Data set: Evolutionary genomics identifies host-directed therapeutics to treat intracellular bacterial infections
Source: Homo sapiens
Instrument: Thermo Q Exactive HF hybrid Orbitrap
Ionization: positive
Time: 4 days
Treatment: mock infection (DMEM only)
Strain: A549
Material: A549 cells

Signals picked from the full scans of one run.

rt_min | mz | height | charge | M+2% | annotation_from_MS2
5.03 | 880.5895 | 2.2e7 | 1 | 13 | PI 36:2, C45H83O13P [M+NH4]+
5.03 | 762.5274 | 1.1e8 | 1 | - | PS 34:1, C40H76NO10P [M+H]+
5.03 | 1494.0679 | 1.4e7 | 1 | 58 |
5.04 | 301.7951 | 1.6e7 | - | - |
5.05 | 1514.1149 | 4.4e7 | 1 | - |
5.06 | 782.5689 | 4.2e8 | 1 | 13 |
5.06 | 1540.1307 | 3.5e7 | 1 | - |
5.06 | 764.5282 | 1.8e7 | 1 | - |
5.06 | 577.5191 | 1.2e7 | 1 | - | C37H69O4+
5.07 | 812.5428 | 3.7e7 | 1 | 14 |
5.08 | 705.5902 | 1.5e8 | 1 | 11 | SM 34:0;O2, C39H81N2O6P [M+H]+
5.08 | 766.5576 | 1.6e7 | - | - | C40H81NO10P+
5.09 | 1490.1149 | 1.7e8 | 1 | 49 |
5.10 | 722.5118 | 3.4e7 | 1 | - |
5.11 | 301.7891 | 1.8e7 | - | - |
5.14 | 808.5845 | 1.5e8 | 1 | - |
5.14 | 720.5535 | 3.6e7 | - | - | PC 31:0, C39H78NO8P [M+H]+
5.14 | 700.5718 | 2.1e7 | 1 | 10 | HexCer 34:1;O2, C40H77NO8 [M+H]+
5.14 | 1521.0906 | 1.1e7 | 1 | 60 |
5.15 | 790.5747 | 2.8e7 | 1 | - |
5.16 | 1566.1465 | 1.4e7 | 1 | - |
5.16 | 790.5392 | 2.0e7 | 1 | 17 |
5.16 | 748.5279 | 1.6e7 | 1 | - |
5.17 | 740.5589 | 2.7e7 | 1 | - | PC O-34:4, C42H78NO7P [M+H]+
5.17 | 704.5578 | 2.0e7 | 1 | - | PC O-31:1, C39H78NO7P [M+H]+
5.18 | 758.5692 | 3.0e9 | 1 | 12 |
5.18 | 1516.1309 | 2.0e8 | 1 | 48 |
5.18 | 1546.0983 | 1.2e7 | 1 | 73 |
5.19 | 788.5430 | 7.0e7 | 1 | - | PS 36:2, C42H78NO10P [M+H]+
5.19 | 717.5909 | 1.9e7 | 1 | 11 | SM 35:1;O2, C40H81N2O6P [M+H]+
5.19 | 301.7897 | 1.7e7 | - | - |
5.20 | 1448.0849 | 1.8e7 | 1 | 52 |
5.20 | 690.5066 | 8.6e7 | 1 | 11 |
5.21 | 1542.1460 | 6.1e7 | 1 | 51 |
5.21 | 770.5681 | 3.0e7 | 1 | 15 | C43H81NO8P+
5.21 | 816.5894 | 2.3e7 | 1 | - | PC O-40:8, C48H82NO7P [M+H]+
5.21 | 1474.1129 | 1.3e7 | 1 | - |
5.22 | 690.5428 | 1.4e8 | 1 | - | PC O-30:1, C38H76NO7P [M+H]+
5.22 | 1498.0831 | 1.4e7 | 1 | - |
5.23 | 730.5737 | 1.3e7 | 1 | - | C41H81NO7P+
5.23 | 740.5223 | 1.7e8 | 1 | 12 | C41H75NO8P+
5.23 | 301.7951 | 1.6e7 | - | - |
5.24 | 1568.1608 | 2.2e7 | 1 | 45 |
5.25 | 784.5845 | 1.1e9 | 1 | 14 |
5.25 | 792.5891 | 2.0e8 | 1 | 16 | PC O-38:6, C46H82NO7P [M+H]+
5.25 | 720.5534 | 1.2e8 | 1 | 12 | PC 31:0, C39H78NO8P [M+H]+
5.25 | 1524.1091 | 1.3e7 | 1 | - |
5.25 | 930.6058 | 1.2e7 | 1 | - | PI 40:5, C49H85O13P [M+NH4]+
5.25 | 796.5837 | 3.1e7 | - | - | C45H83NO8P+
5.27 | 716.5223 | 1.6e8 | 1 | 11 | C39H75NO8P+
5.27 | 742.5742 | 1.6e8 | - | - | PC O-34:3, C42H80NO7P [M+H]+
5.27 | 834.6001 | 5.5e7 | 1 | 15 | PC 40:6, C48H84NO8P [M+H]+
5.27 | 880.5903 | 3.4e7 | 1 | - | PI 36:2, C45H83O13P [M+NH4]+
5.27 | 907.6093 | 3.3e7 | 1 | 8 |
5.27 | 1500.1319 | 1.7e7 | 1 | - |
5.27 | 797.5873 | 1.3e7 | 1 | - |
5.27 | 603.5344 | 1.2e7 | 1 | - |
5.27 | 889.5797 | 1.1e7 | 1 | 20 |
5.28 | 1474.1038 | 1.3e7 | - | - |
5.29 | 1450.1219 | 1.5e7 | 1 | 48 |
5.30 | 692.5585 | 4.9e8 | 1 | 11 |
5.30 | 766.5373 | 2.4e8 | 1 | 14 | C43H77NO8P+
5.30 | 753.6130 | 1.9e8 | 1 | 11 |
5.30 | 818.6049 | 7.6e7 | 1 | 18 | PC O-40:7, C48H84NO7P [M+H]+
5.30 | 906.6060 | 6.3e7 | - | - | PI 38:3, C47H85O13P [M+NH4]+
5.30 | 752.6068 | 1.3e7 | - | - |
5.30 | 1551.1470 | 1.1e7 | - | - |
5.31 | 629.5497 | 1.3e7 | 1 | 16 |
5.32 | 766.5741 | 2.4e8 | 1 | - | C44H81NO7P+
5.33 | 746.5692 | 4.8e8 | 1 | 12 |
5.33 | 1550.1439 | 1.2e7 | - | - |
5.33 | 776.5447 | 1.3e7 | 1 | - | PS 35:1, C41H78NO10P [M+H]+
5.34 | 1504.1436 | 1.6e7 | 1 | - |
5.35 | 748.5272 | 2.8e8 | 1 | 13 |
5.35 | 860.6158 | 2.3e7 | 1 | - |
5.35 | 1530.1518 | 1.4e7 | 1 | - |
5.35 | 1533.1037 | 1.3e7 | 1 | - |
5.37 | 792.5894 | 1.5e8 | 1 | - | PC O-38:6, C46H82NO7P [M+H]+
5.37 | 1476.1359 | 2.2e7 | 1 | 43 |
5.37 | 1466.0864 | 1.2e7 | 1 | 39 |
5.37 | 698.5118 | 8.2e7 | 1 | 10 |
5.38 | 716.5584 | 4.7e8 | 1 | - | PC O-32:2, C40H78NO7P [M+H]+
5.38 | 814.5586 | 3.0e7 | 1 | 15 |
5.38 | 1434.1261 | 2.6e7 | 1 | - |
5.39 | 772.5845 | 2.0e8 | - | - | C43H83NO8P+
5.39 | 1436.1395 | 3.4e7 | 1 | 32 | C80H161N2O14P2+
5.39 | 1502.1506 | 2.8e7 | 1 | - |
5.39 | 774.5425 | 4.8e7 | 1 | - | C45H77NO7P+
5.40 | 1490.1551 | 1.2e7 | - | - |
5.41 | 773.5879 | 1.0e8 | 1 | 5 |
5.41 | 1486.1569 | 2.6e7 | 1 | 47 |
5.41 | 810.6002 | 2.1e8 | 1 | 17 | PC 38:4, C46H84NO8P [M+H]+
5.41 | 742.5375 | 4.4e7 | 1 | 10 | C41H77NO8P+
5.41 | 1552.1669 | 1.2e7 | 1 | - |
5.43 | 768.5898 | 7.0e8 | 1 | 14 | PC O-36:4, C44H82NO7P [M+H]+
5.43 | 932.6215 | 1.1e7 | - | - | PI 40:4, C49H87O13P [M+NH4]+
5.44 | 906.6062 | 2.9e8 | 1 | 16 | PI 38:3, C47H85O13P [M+NH4]+
5.44 | 743.5775 | 7.1e7 | - | - |
5.44 | 629.5501 | 6.0e7 | 1 | 11 |
5.44 | 889.5797 | 5.0e7 | 1 | 19 |
5.47 | 794.6052 | 4.0e8 | 1 | 14 | PC O-38:5, C46H84NO7P [M+H]+
5.47 | 750.5425 | 2.1e7 | - | - |
5.47 | 754.5741 | 1.1e7 | 1 | - | C43H81NO7P+
5.47 | 718.5744 | 2.1e9 | 1 | 12 |
5.47 | 1512.1723 | 2.7e7 | 1 | 47 |
5.49 | 1436.1407 | 9.1e7 | 1 | 43 | C80H161N2O14P2+
5.49 | 1462.1573 | 3.5e7 | 1 | 45 |
5.49 | 820.6208 | 1.9e7 | 1 | - | PC O-40:6, C48H86NO7P [M+H]+
5.50 | 674.5119 | 5.4e7 | - | - |
5.50 | 1502.1520 | 3.1e7 | 1 | - |
5.51 | 1442.0943 | 3.5e7 | 1 | 44 |
5.51 | 706.5739 | 2.1e7 | 1 | 10 | PC O-31:0, C39H80NO7P [M+H]+
5.52 | 731.6061 | 1.1e8 | 1 | 12 | SM 36:1;O2, C41H83N2O6P [M+H]+
5.52 | 834.6003 | 5.1e7 | 1 | - | PC 40:6, C48H84NO8P [M+H]+
5.52 | 798.5998 | 2.6e7 | 1 | 16 | C45H85NO8P+
5.52 | 675.5151 | 2.3e7 | 1 | - |
5.52 | 1508.1031 | 1.7e7 | 1 | - |
5.52 | 1528.1678 | 1.7e7 | 1 | - |
5.52 | 704.5588 | 1.3e7 | 1 | - | PC O-31:1, C39H78NO7P [M+H]+
5.52 | 780.5892 | 1.1e7 | 1 | - |
5.53 | 724.5276 | 7.1e8 | 1 | 11 |
5.53 | 744.5896 | 5.8e8 | 1 | 12 |
5.53 | 1448.0470 | 4.7e7 | 1 | 45 |
5.53 | 1452.1387 | 1.8e7 | 1 | 48 |
5.53 | 301.7937 | 1.6e7 | - | - |
5.54 | 1518.1467 | 2.1e7 | 1 | - |
5.55 | 1458.0891 | 6.4e7 | 1 | 46 |
5.55 | 1478.1520 | 3.6e7 | 1 | 43 |
5.55 | 836.6155 | 3.0e7 | - | - |
5.56 | 1468.1293 | 8.4e7 | 1 | 43 |
5.57 | 734.5694 | 1.8e9 | 1 | 11 |
5.57 | 1544.1620 | 1.7e7 | 1 | - |
5.57 | 756.5902 | 1.7e7 | 1 | - | C43H83NO7P+
5.57 | 837.6184 | 1.6e7 | 1 | - |
5.57 | 882.6065 | 1.3e7 | 1 | 17 | PI 36:1, C45H85O13P [M+NH4]+
5.57 | 1474.0615 | 1.3e7 | 1 | 51 |
5.58 | 770.6050 | 8.0e7 | 1 | 8 |
5.58 | 1484.1047 | 4.5e7 | 1 | 39 |
5.58 | 1504.1677 | 1.9e7 | 1 | 53 |
5.58 | 754.5386 | 1.2e7 | 1 | 27 |
5.58 | 750.5433 | 1.5e8 | 1 | 14 |
5.59 | 1494.1468 | 1.2e8 | 1 | 48 |
5.59 | 730.5747 | 1.4e7 | 1 | - | C41H81NO7P+
5.59 | 1570.1789 | 1.2e7 | 1 | - |
5.59 | 920.6219 | 1.1e7 | 1 | 22 | PI 39:3, C48H87O13P [M+NH4]+
5.60 | 1510.1208 | 3.0e7 | 1 | 48 |
5.61 | 706.5743 | 1.4e7 | 1 | 10 | PC O-31:0, C39H80NO7P [M+H]+
5.61 | 764.5962 | 1.7e7 | 1 | - |
5.63 | 760.5853 | 4.0e9 | 1 | 13 |
5.64 | 1520.1628 | 3.9e8 | 1 | 48 |
5.64 | 1550.1336 | 2.9e7 | 1 | 52 |
5.64 | 760.9639 | 1.1e7 | - | - |
5.65 | 790.5590 | 1.1e8 | 1 | - |
5.68 | 1546.1784 | 1.7e8 | 1 | 49 |
5.71 | 810.6006 | 1.3e8 | 1 | - | PC 38:4, C46H84NO8P [M+H]+
5.71 | 700.5279 | 2.8e7 | 1 | - |
5.72 | 732.5901 | 3.9e7 | - | - | PC O-33:1, C41H82NO7P [M+H]+
5.72 | 792.5555 | 3.9e7 | 1 | - |
5.72 | 712.5274 | 1.4e7 | 1 | - |
5.73 | 786.6009 | 3.1e9 | 1 | 13 | PC 36:2, C44H84NO8P [M+H]+
5.73 | 1572.1940 | 1.4e8 | 1 | 53 |
5.73 | 836.6162 | 4.1e7 | 1 | - |
5.73 | 742.5386 | 4.8e7 | 1 | - | C41H77NO8P+
5.73 | 301.7937 | 1.8e7 | - | - |
5.73 | 1528.1335 | 1.1e7 | 1 | - |
5.74 | 1530.1867 | 1.3e7 | 1 | 57 |
5.75 | 744.5904 | 8.7e7 | 1 | 14 |
5.75 | 538.5196 | 5.1e7 | 1 | 9 | Cer 34:1;O2, C34H67NO3 [M+H]+
5.75 | 520.5090 | 2.6e7 | 1 | 8 | Cer 34:1;O2, C34H67NO3 [M+H-H2O]+
5.75 | 786.5342 | 1.3e7 | - | - |
5.77 | 1556.1995 | 2.0e7 | 1 | 42 |
5.77 | 1536.1323 | 1.4e7 | 1 | 78 |
5.78 | 862.6325 | 1.1e7 | - | - | PC 42:6, C50H88NO8P [M+H]+
5.78 | 750.5438 | 1.1e8 | 1 | - |
5.78 | 748.5854 | 7.1e7 | 1 | 11 | PC 33:0, C41H82NO8P [M+H]+
5.78 | 758.6055 | 2.6e7 | 1 | - | C43H85NO7P+
5.78 | 818.6070 | 2.6e7 | 1 | - | C48H84NO7P [M+H]+
5.78 | 692.5225 | 1.6e7 | 1 | - | PE 32:0, C37H74NO8P [M+H]+
5.79 | 1554.1801 | 1.3e7 | 1 | - |
5.80 | 908.6221 | 1.9e7 | 1 | 15 | PI 38:2, C47H87O13P [M+NH4]+
5.80 | 768.5908 | 1.6e8 | 1 | - | PC O-36:4, C44H82NO7P [M+H]+
5.82 | 812.6164 | 4.6e8 | 1 | 15 | PC 38:3, C46H86NO8P [M+H]+
5.82 | 726.5434 | 6.5e7 | 1 | 14 |
5.83 | 794.6055 | 8.2e7 | 1 | - | PC O-38:5, C46H84NO7P [M+H]+
5.83 | 816.5749 | 2.2e7 | - | - | PS 38:2, C44H82NO10P [M+H]+
5.83 | 733.5929 | 1.7e7 | 1 | - |
5.84 | 776.5595 | 2.0e7 | 1 | - | C45H79NO7P+
5.84 | 1436.0645 | 1.9e7 | 1 | 41 |
5.84 | 718.5387 | 3.9e8 | 1 | 11 |
5.84 | 1504.1408 | 2.5e7 | 1 | 48 |
5.85 | 738.5436 | 1.7e7 | 1 | - |
5.85 | 798.5954 | 1.7e7 | 1 | - |
5.85 | 1530.1630 | 1.5e7 | 1 | 46 |
5.85 | 577.5192 | 1.5e7 | 1 | - | C37H69O4+
5.86 | 776.6069 | 2.2e7 | - | - |
5.86 | 1486.0856 | 4.2e7 | 1 | 45 |
5.87 | 718.5746 | 4.1e8 | 1 | - |
5.87 | 1554.1475 | 2.2e7 | 1 | - |
5.88 | 301.7942 | 1.2e7 | - | - |
5.90 | 768.5542 | 7.9e8 | 1 | 13 |
